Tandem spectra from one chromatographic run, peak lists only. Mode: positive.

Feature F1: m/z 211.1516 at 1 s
95.058 392
97.072 144
98.054 356
99.044 140
108.057 189
109.067 131
110.057 180
111.091 131
113.049 124
113.952 163
114.086 310
115.053 999
116.042 157
138.126 140
139.046 137
140.047 121
140.167 147
149.063 144
155.156 134
165.035 127
166.061 222
183.145 131

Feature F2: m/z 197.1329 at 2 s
91.062 400
96.091 92
97.022 999
97.870 100
98.058 949
100.063 50
103.059 341
105.061 391
106.988 441
115.042 483
118.062 350
124.121 858
125.163 50
141.130 316
166.055 425
168.077 350
175.963 225

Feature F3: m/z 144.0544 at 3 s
90.044 376
102.037 188
112.032 367
113.023 999
114.037 341
118.067 359

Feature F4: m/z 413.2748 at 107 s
280.262 327
301.150 961
309.365 807
332.127 192
334.927 999
363.880 519
367.117 596
411.180 384

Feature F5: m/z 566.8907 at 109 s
90.975 69
112.012 39
158.955 36
292.948 31
294.937 544
316.226 36
347.387 54
356.913 41
362.928 999
363.995 32
400.886 37
430.916 256
431.927 38
432.895 49
486.857 36
492.890 33
498.885 64
511.209 37
566.895 65

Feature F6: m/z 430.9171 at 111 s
90.972 200
158.969 999
226.940 145
293.825 54
294.090 103
294.927 708
295.037 218
298.717 42
360.979 73
361.823 212
362.979 151
364.892 164
382.845 218
384.878 139
393.354 248
399.956 30
429.394 194
430.917 133

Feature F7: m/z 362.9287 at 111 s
55.941 178
90.968 870
92.982 297
158.964 999
294.932 366
315.184 326
318.997 435
332.704 129
333.203 129
339.406 158
361.228 504

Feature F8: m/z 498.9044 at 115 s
158.955 309
159.969 121
226.950 268
294.935 624
295.030 125
297.027 136
316.856 367
322.892 500
334.885 143
362.929 999
363.926 173
365.108 309
365.861 143
382.934 147
383.948 121
384.845 217
390.868 353
422.841 129
424.773 132
430.926 261
434.910 147
458.867 287

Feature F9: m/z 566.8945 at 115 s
90.972 44
165.793 51
266.892 49
294.933 638
300.889 43
322.903 72
356.905 47
362.922 999
366.915 38
372.894 41
382.844 65
384.857 186
386.810 95
430.906 152
444.834 50
452.847 107
453.196 42
454.806 86
494.008 51
498.916 51
522.081 38
525.837 38

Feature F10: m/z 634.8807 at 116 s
90.977 31
288.871 42
294.939 343
314.892 37
316.861 41
328.852 59
350.832 32
362.923 999
363.925 31
368.854 46
384.911 39
387.939 37
407.914 32
413.260 32
430.911 326
431.914 72
452.847 160
498.905 57
566.892 32

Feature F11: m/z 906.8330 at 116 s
297.971 293
313.822 293
316.869 293
430.906 422
454.791 339
476.993 266
478.755 293
498.899 302
544.759 486
568.797 376
576.780 348
584.810 348
612.734 293
634.873 376
636.809 999
651.797 275
658.725 339
684.867 257
771.798 687
816.718 825
816.988 339
818.817 293

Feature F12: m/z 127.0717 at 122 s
62.164 65
108.042 999
108.185 51
109.039 163
109.439 42
119.973 33
121.258 75

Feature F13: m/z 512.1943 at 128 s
136.062 495
266.104 39
267.078 247
268.104 999
269.108 152

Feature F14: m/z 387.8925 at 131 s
98.053 316
99.022 247
108.051 752
113.021 247
117.066 293
121.037 454
126.058 344
136.060 655
144.036 264
200.064 339
256.017 235
261.086 247
261.168 258
267.091 304
279.870 299
294.010 247
308.975 333
310.881 999
312.099 287
325.886 396
326.984 362
386.098 339

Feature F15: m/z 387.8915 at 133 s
98.981 351
110.063 515
113.044 351
136.064 960
168.062 359
252.116 273
271.968 265
279.857 585
299.312 382
305.067 359
308.990 351
310.877 999
312.874 281
326.984 406
327.099 304
327.885 780
328.875 687
337.050 297
349.985 468
351.927 312
352.938 359
386.301 289

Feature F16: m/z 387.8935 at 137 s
108.037 256
111.051 363
119.055 285
120.040 250
121.036 274
132.047 250
147.119 285
155.007 327
160.088 268
161.969 291
251.041 250
268.981 285
271.984 380
307.909 297
308.971 999
310.906 262
313.011 410
320.902 244
328.897 797
349.988 274
351.908 571
362.831 274

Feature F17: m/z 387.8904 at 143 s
105.921 224
118.951 230
129.052 403
130.083 275
136.077 519
137.044 224
271.996 519
279.865 756
283.044 269
284.008 301
295.055 237
306.913 243
308.982 999
310.882 692
320.246 275
326.921 346
327.776 275
327.896 519
328.906 320
350.000 756
351.919 218
386.289 474

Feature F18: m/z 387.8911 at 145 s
96.094 198
101.059 272
129.066 301
253.042 330
271.992 999
276.962 389
279.862 455
308.968 646
310.954 184
312.028 301
315.036 301
325.913 287
326.995 316
327.914 213
329.069 191
335.975 220
346.043 338
346.895 279
350.006 867
351.002 309
352.105 485
361.096 507

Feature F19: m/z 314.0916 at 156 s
90.033 31
97.025 835
98.025 32
108.052 31
109.076 52
110.062 39
113.018 30
119.033 201
135.044 36
136.059 999
137.059 52
278.068 71
296.080 351
297.087 40
298.075 56
300.125 32
314.093 533

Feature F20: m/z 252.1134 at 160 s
92.017 44
94.036 63
99.038 140
109.051 87
110.055 198
119.035 637
120.040 44
136.062 999
137.049 153
138.047 50

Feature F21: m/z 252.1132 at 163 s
94.031 71
99.047 36
107.038 36
109.062 32
118.057 35
119.035 349
120.040 31
136.060 999
137.045 112
252.114 32

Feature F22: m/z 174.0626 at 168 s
92.055 391
94.055 309
96.043 999
100.027 113
102.037 711
103.041 731
117.055 340
126.044 443
130.061 422
144.049 412

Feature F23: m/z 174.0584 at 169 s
90.049 144
91.045 184
94.063 137
95.020 72
96.045 155
99.037 119
102.044 999
103.048 494
103.138 43
106.061 101
126.062 162
127.046 133
128.054 173
129.049 76
130.066 526
130.827 58
131.067 148
146.051 177

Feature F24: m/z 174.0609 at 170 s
91.049 367
96.044 162
100.014 122
101.038 147
102.043 999
102.110 58
103.055 990
104.052 128
105.055 95
113.044 110
118.064 159
128.046 461
129.046 202
130.076 195
131.067 95
146.002 43
146.059 162
147.055 73

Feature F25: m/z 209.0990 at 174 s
92.047 175
93.050 384
94.063 999
96.048 107
104.053 565
105.051 266
106.063 607
108.040 142
109.088 107
110.093 93
114.087 128
115.062 196
117.040 99
119.063 281
122.059 491
123.060 161
124.070 114
137.072 114
140.051 169
150.053 539
151.066 101
193.041 101

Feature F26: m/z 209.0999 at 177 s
93.057 199
94.059 999
95.065 75
104.047 292
105.049 114
106.062 202
108.043 132
112.017 50
114.098 60
115.070 80
119.063 36
120.053 48
122.059 412
123.065 52
123.137 37
127.087 37
132.053 42
134.080 40
138.117 48
149.065 45
150.064 509
155.154 43

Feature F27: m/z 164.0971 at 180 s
86.056 211
92.024 441
93.031 160
94.037 427
95.032 192
103.940 70
108.046 281
111.022 131
120.035 436
121.048 999
122.052 178
150.175 42

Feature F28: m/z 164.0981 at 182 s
92.011 383
93.025 708
94.047 674
95.046 408
107.039 508
109.042 383
111.090 375
116.051 350
118.953 133
120.044 999
121.071 549
122.054 816
122.917 67
147.084 250

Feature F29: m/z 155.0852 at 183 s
95.060 642
97.938 500
99.090 599
100.104 556
105.048 342
127.078 999
128.100 542

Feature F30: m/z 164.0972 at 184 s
93.944 107
94.032 999
94.096 89
105.038 272
108.054 677
119.062 348
120.044 405
121.050 841
122.059 386
123.061 171
138.071 221
164.093 689

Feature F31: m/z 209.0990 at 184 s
92.035 51
93.054 276
94.062 999
95.063 159
97.039 52
104.046 479
105.059 83
106.063 270
107.035 79
108.048 91
109.064 50
114.096 73
115.057 222
120.041 130
122.058 449
123.054 96
124.069 42
134.068 108
135.038 39
140.043 50
142.059 62
150.051 299

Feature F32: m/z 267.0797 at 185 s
95.008 240
96.031 259
97.063 234
99.082 247
105.060 240
109.926 82
113.077 285
114.083 171
115.069 310
124.073 70
127.068 101
131.063 278
136.062 999
155.090 240

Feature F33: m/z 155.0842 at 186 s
99.089 999
108.046 198
113.043 210
127.089 524

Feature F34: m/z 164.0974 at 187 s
93.041 43
94.048 485
95.071 259
96.054 211
105.041 139
106.068 144
107.029 86
108.041 509
109.021 168
118.986 38
119.094 62
120.039 389
121.047 619
121.125 34
122.075 139
123.063 562
137.066 135
143.063 202
148.074 135
150.054 230
152.032 192
164.093 999

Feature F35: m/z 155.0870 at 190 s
98.056 999
120.037 311
127.088 526
130.046 333
155.085 398

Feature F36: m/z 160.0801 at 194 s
89.033 73
90.049 49
102.043 105
103.057 362
104.060 134
105.067 51
106.073 67
113.044 69
115.054 610
116.057 152
117.055 162
118.064 33
128.046 60
130.064 999
131.068 80
132.078 359
133.084 54
143.067 149
144.082 50

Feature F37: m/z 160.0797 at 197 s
89.031 86
91.057 34
93.059 67
100.036 39
102.044 225
103.050 380
104.054 120
105.066 78
113.034 54
114.044 66
115.055 782
116.054 101
117.056 319
119.059 40
129.044 54
130.066 999
131.070 128
132.080 234
133.052 52
141.053 39
142.068 100
160.079 166

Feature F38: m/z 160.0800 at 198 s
89.031 99
90.034 47
102.044 299
103.051 557
104.050 146
105.069 86
114.047 31
115.052 856
116.054 168
117.058 340
118.064 96
128.038 67
129.057 58
130.065 999
131.066 177
132.079 331
140.046 47
142.093 36
143.076 58

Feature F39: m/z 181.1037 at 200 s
103.038 999
104.046 446
105.875 170
107.044 357
110.002 384
113.055 348
115.018 134
118.052 241
125.074 731

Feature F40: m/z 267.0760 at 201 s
91.942 161
106.065 444
107.044 343
120.882 111
121.035 192
136.061 545
153.102 242
267.076 999

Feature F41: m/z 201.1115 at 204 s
94.048 135
96.044 50
102.044 79
103.052 323
104.050 142
107.065 68
109.054 63
113.002 51
115.057 211
116.043 57
117.048 111
120.044 67
124.087 67
125.063 102
126.053 63
128.047 49
129.053 54
130.066 999
131.068 131
143.124 45
157.078 50
159.085 45

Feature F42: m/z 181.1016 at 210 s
95.074 350
97.968 999
107.028 200
108.086 360
109.076 539
125.073 110
126.945 400
149.167 130
174.952 380

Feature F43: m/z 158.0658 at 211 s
102.046 633
103.053 347
106.058 60
115.054 739
116.068 96
117.056 104
118.066 40
128.045 48
129.051 58
130.062 999
131.065 40
132.080 184
134.064 42
140.062 31
141.059 60
143.076 67

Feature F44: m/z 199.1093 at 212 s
93.047 169
98.057 195
99.090 173
103.047 525
108.077 169
108.141 44
110.037 121
115.050 290
116.879 51
117.044 55
118.068 140
119.880 55
125.069 481
128.949 99
130.063 999
132.077 165
133.077 51
137.066 154
140.061 224
143.071 151
153.096 202
162.076 95

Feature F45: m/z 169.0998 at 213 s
96.073 999
98.054 449
99.070 412
100.063 431
109.038 137
122.058 312
129.988 522

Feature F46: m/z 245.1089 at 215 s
98.058 158
109.063 33
110.029 44
114.065 39
117.054 31
125.069 999
126.073 101
127.052 105
181.100 340

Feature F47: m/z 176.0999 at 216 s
91.045 999
93.047 463
99.047 113
107.073 484
118.031 350
132.054 381
133.076 453

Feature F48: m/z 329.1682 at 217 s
107.055 52
110.037 46
113.024 58
113.073 62
122.057 90
131.066 43
134.121 59
138.110 45
144.042 65
154.060 49
192.966 48
270.099 55
272.169 62
276.235 56
284.949 46
285.128 70
295.231 43
296.083 61
310.341 59
312.175 46
315.042 42
329.169 999

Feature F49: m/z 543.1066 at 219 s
265.986 106
267.073 255
278.124 83
296.119 97
297.118 126
298.110 534
299.110 87
301.116 83
302.103 110
309.040 93
317.026 304
335.007 116
340.035 115
357.044 74
379.026 91
424.105 77
425.066 91
429.084 103
452.068 112
479.102 117
541.095 90
543.103 999

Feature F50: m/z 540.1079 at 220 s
123.082 214
267.092 293
294.092 270
295.125 197
296.087 656
297.108 515
298.106 712
299.022 228
299.121 335
314.034 205
316.018 214
317.022 965
318.022 183
340.051 439
341.036 256
424.048 999
425.046 439
442.069 681
443.068 301
444.057 191
479.104 402
540.101 315

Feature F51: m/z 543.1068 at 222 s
121.033 189
123.063 192
264.078 329
267.078 589
294.080 205
296.118 286
297.100 316
298.120 814
299.124 371
300.079 234
301.087 472
302.092 299
317.025 690
318.018 202
319.016 189
324.947 247
340.046 999
341.032 442
429.082 247
443.068 299
444.067 228
479.101 426

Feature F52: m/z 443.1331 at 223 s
97.021 112
99.924 124
103.045 124
107.047 233
115.034 139
136.063 748
137.134 124
181.089 133
198.096 124
203.023 185
289.942 139
305.950 194
308.068 300
317.024 279
322.050 115
352.097 218
361.132 115
379.131 999
380.145 206
412.113 121
441.059 118
443.135 651

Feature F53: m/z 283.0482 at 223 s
94.023 529
97.078 646
107.135 117
115.058 734
117.058 999
120.047 264
122.051 514
123.078 705
127.076 264
137.048 529
146.065 500
146.956 514
225.204 206
265.083 705
266.168 529
281.147 617

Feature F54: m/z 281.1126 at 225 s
95.075 484
95.977 91
96.055 333
97.092 474
109.046 373
110.060 424
115.054 343
123.025 283
123.080 999
124.074 333
125.970 212
149.022 505
209.202 81
263.091 363
265.835 71
266.123 272
278.867 131
279.087 373

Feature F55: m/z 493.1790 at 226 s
109.043 104
110.093 105
123.969 94
125.069 999
126.070 307
137.044 223
139.975 98
181.087 238
182.093 144
246.086 118
247.078 218
267.077 358
267.987 100
268.091 111
272.090 94
308.098 104
311.095 93
316.002 158
317.018 114
340.035 118
377.033 125
432.067 94

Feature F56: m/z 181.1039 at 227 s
98.047 106
99.001 446
99.136 85
100.074 819
101.072 404
101.135 96
105.040 584
107.055 446
109.014 542
109.103 340
110.001 468
110.059 414
112.039 617
123.002 510
123.089 457
125.069 999
137.021 191
138.031 213
151.089 468
165.047 96
167.049 74

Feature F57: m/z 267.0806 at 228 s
93.048 59
100.071 666
101.047 326
101.092 296
107.049 999
108.052 584
111.088 318
113.071 207
122.054 407
128.084 422
130.082 178
267.079 903

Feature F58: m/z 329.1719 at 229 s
96.075 416
105.037 235
108.038 250
109.079 999
110.076 273
111.105 432
112.076 273
120.945 318
123.080 235
137.033 288
169.095 310
251.984 295
258.063 265
265.160 242
277.042 371
285.171 590
304.087 273
310.081 454
311.152 749
314.115 265
327.146 288
327.232 280

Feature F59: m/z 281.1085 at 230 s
52.065 99
92.054 153
94.030 80
103.045 108
104.047 143
107.092 127
112.019 118
118.057 83
122.039 159
123.078 267
125.087 80
130.066 86
171.186 89
263.098 115
264.253 29
278.776 25
279.094 277
281.109 999

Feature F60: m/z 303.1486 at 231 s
94.030 91
96.078 130
98.057 149
105.057 139
107.048 234
108.044 93
110.094 99
113.061 67
115.058 61
122.065 77
130.059 128
192.225 88
251.201 72
252.034 69
267.191 80
271.127 99
284.143 112
285.073 83
285.813 51
286.060 107
287.052 96
303.145 999

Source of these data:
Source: Streptomyces
Acquired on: micrOTOF-Q II
Extract: ethyl acetate
Method: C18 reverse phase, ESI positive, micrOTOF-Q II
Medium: A1 liquid medium
Material: bacterial culture extract
Insecticidal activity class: A
Project: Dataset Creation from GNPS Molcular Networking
